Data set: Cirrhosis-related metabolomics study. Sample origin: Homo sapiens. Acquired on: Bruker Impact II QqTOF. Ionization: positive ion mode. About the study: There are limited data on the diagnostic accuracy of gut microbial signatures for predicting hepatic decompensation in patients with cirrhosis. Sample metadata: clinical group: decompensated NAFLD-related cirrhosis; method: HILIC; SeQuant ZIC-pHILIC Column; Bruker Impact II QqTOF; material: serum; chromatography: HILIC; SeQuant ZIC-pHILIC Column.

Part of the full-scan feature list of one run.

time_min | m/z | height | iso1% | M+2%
1.97 | 515.374 | 8.7e3 | 40 | -
1.97 | 530.387 | 8.5e3 | - | -
1.97 | 506.340 | 7.9e3 | - | -
1.97 | 894.633 | 7.8e3 | - | -
1.97 | 784.560 | 6.9e3 | 83 | -
1.97 | 534.375 | 6.4e3 | - | -
1.97 | 828.585 | 6.2e3 | 77 | -
1.97 | 740.532 | 6.1e3 | 84 | -
1.97 | 851.101 | 5.3e3 | 108 | -
1.97 | 938.661 | 5.1e3 | - | -
1.97 | 493.361 | 5.0e3 | 72 | -
1.97 | 835.592 | 5.0e3 | - | -
1.97 | 503.329 | 4.9e3 | - | -
1.97 | 675.684 | 4.9e3 | - | -
1.97 | 872.610 | 4.6e3 | 95 | -
1.97 | 625.944 | 4.6e3 | 87 | -
1.97 | 581.917 | 4.4e3 | - | -
1.97 | 791.565 | 4.4e3 | 74 | -
1.97 | 813.578 | 4.2e3 | 83 | -
1.97 | 537.890 | 4.1e3 | - | -
1.97 | 857.606 | 4.1e3 | 92 | -
1.97 | 442.340 | 3.9e3 | - | -
1.97 | 982.686 | 3.8e3 | - | -
1.97 | 559.904 | 3.8e3 | - | -
1.97 | 464.341 | 3.5e3 | - | -
1.97 | 602.767 | 3.5e3 | - | -
1.97 | 568.408 | 3.4e3 | - | -
1.97 | 583.084 | 3.2e3 | - | -
1.97 | 592.425 | 3.1e3 | - | -
1.97 | 902.136 | 3.0e3 | - | -
1.97 | 553.735 | 2.8e3 | - | -
1.97 | 966.696 | 2.8e3 | - | -
2.02 | 792.559 | 1.5e4 | 62 | -
2.02 | 618.444 | 1.2e4 | - | -
2.02 | 836.589 | 1.1e4 | 51 | -
2.02 | 821.579 | 9.3e3 | 70 | -
2.02 | 814.573 | 9.1e3 | 78 | -
2.02 | 750.526 | 8.7e3 | 45 | -
2.02 | 880.617 | 7.2e3 | - | -
2.02 | 865.607 | 6.7e3 | 71 | -
